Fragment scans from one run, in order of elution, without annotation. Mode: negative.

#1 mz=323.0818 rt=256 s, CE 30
- (94.0289, 100.00)
- (112.0397, 38.53)

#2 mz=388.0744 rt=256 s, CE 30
- (212.0713, 100.00)
- (216.9878, 67.43)
- (256.9821, 88.09)
- (284.9742, 61.82)
- (350.0523, 51.37)
- (370.0773, 88.09)

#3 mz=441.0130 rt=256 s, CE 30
- (61.9869, 2.97)
- (201.0275, 10.69)
- (217.0036, 100.00)
- (288.0726, 9.60)
- (358.9987, 7.15)

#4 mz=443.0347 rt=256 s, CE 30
- (61.9902, 27.22)
- (202.9861, 65.67)
- (301.0237, 100.00)

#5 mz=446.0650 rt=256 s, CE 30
- (130.0848, 9.38)
- (288.0758, 100.00)

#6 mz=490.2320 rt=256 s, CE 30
- (61.9880, 5.82)
- (126.0268, 3.32)
- (130.0896, 1.69)
- (315.1094, 10.50)
- (315.1287, 7.88)
- (446.2082, 100.00)
- (490.2300, 45.85)

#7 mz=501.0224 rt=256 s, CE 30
- (130.0856, 15.88)
- (173.0133, 18.31)
- (201.0291, 46.90)
- (217.0025, 100.00)
- (288.0757, 23.63)
- (343.1864, 19.35)
- (359.0213, 46.17)
- (359.1463, 46.19)

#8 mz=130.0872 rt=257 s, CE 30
- (66.0372, 14.25)
- (130.0886, 100.00)

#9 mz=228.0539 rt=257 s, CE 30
- (130.0865, 100.00)

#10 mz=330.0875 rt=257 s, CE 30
- (98.9916, 29.35)
- (226.9893, 100.00)

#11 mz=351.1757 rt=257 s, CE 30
- (59.0135, 37.43)
- (119.0443, 53.12)
- (130.0863, 100.00)

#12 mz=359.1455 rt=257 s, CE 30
- (59.0134, 21.85)
- (130.0849, 4.55)
- (156.9796, 4.75)
- (157.0309, 2.50)
- (173.0125, 15.21)
- (201.0220, 22.38)
- (217.0015, 100.00)
- (315.1736, 3.54)

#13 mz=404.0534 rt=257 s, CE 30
- (130.0853, 39.65)
- (272.9656, 57.42)
- (298.0194, 100.00)

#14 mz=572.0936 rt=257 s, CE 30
- (288.0752, 100.00)
- (430.0910, 16.30)
- (468.1660, 50.98)

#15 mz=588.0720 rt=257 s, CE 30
- (130.0888, 54.00)
- (202.0445, 56.10)
- (212.0796, 57.47)
- (430.0857, 73.63)
- (446.0710, 100.00)

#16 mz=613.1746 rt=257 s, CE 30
- (128.0355, 86.51)
- (171.0746, 100.00)
- (215.0635, 44.82)
- (249.0531, 64.33)
- (351.1172, 76.40)
- (363.0730, 19.42)
- (513.0825, 23.09)

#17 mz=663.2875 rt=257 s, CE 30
- (152.9884, 5.34)
- (171.0024, 15.04)
- (171.0154, 3.76)
- (435.2457, 78.03)
- (627.1145, 21.61)
- (663.2784, 100.00)

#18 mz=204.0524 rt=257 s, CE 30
- (59.0121, 100.00)
- (60.0170, 30.69)
- (61.9900, 57.91)

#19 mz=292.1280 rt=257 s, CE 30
- (130.0908, 56.05)
- (184.0264, 100.00)

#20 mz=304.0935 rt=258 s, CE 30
- (59.0103, 18.30)
- (61.9908, 100.00)
- (141.0621, 56.59)

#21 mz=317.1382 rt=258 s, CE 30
- (59.0145, 38.87)
- (74.0241, 7.06)
- (141.0005, 4.87)
- (159.0167, 100.00)
- (170.0468, 7.13)
- (173.0159, 3.60)
- (174.9993, 18.09)
- (217.0065, 36.25)
- (256.9277, 13.15)
- (280.9826, 13.75)
- (298.9931, 21.28)

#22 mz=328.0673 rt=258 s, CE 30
- (130.0876, 75.88)
- (224.0454, 24.89)
- (226.0379, 100.00)

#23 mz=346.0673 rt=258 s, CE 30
- (59.0132, 98.58)
- (158.0382, 60.50)
- (198.9782, 67.87)
- (203.0232, 34.28)
- (214.9738, 47.02)
- (242.9703, 100.00)

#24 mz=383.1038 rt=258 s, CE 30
- (59.0138, 67.68)
- (159.0062, 44.43)
- (159.0155, 100.00)

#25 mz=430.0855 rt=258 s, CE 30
- (130.0865, 18.66)
- (201.0273, 14.50)
- (216.9721, 8.03)
- (216.9997, 20.08)
- (272.0994, 35.99)
- (288.0799, 100.00)

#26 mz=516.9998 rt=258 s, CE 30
- (201.0243, 15.69)
- (217.0031, 81.49)
- (288.0707, 56.35)
- (359.0130, 27.95)
- (374.9939, 100.00)
- (457.1629, 31.54)

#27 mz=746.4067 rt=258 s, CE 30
- (746.3961, 100.00)
- (746.4246, 16.66)
- (746.4531, 27.78)

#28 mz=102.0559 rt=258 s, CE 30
- (42.0002, 100.00)

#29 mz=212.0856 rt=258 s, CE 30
- (59.0138, 25.54)
- (76.9700, 50.39)
- (94.9803, 50.10)
- (130.0820, 13.79)
- (130.0893, 100.00)

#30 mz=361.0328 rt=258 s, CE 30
- (59.0146, 35.28)
- (130.0850, 6.83)
- (156.9765, 22.51)
- (203.0238, 71.14)
- (217.0055, 100.00)
- (219.0053, 82.71)

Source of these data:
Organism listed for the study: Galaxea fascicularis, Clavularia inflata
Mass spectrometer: ABI Sciex 6600 TripleTOF
Study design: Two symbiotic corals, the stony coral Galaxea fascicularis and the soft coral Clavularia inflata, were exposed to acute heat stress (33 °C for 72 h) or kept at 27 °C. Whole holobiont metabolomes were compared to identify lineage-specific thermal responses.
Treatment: heat stress (33 °C)
Method: HILIC, negative mode
Time: 72 h
Material: whole coral holobiont
This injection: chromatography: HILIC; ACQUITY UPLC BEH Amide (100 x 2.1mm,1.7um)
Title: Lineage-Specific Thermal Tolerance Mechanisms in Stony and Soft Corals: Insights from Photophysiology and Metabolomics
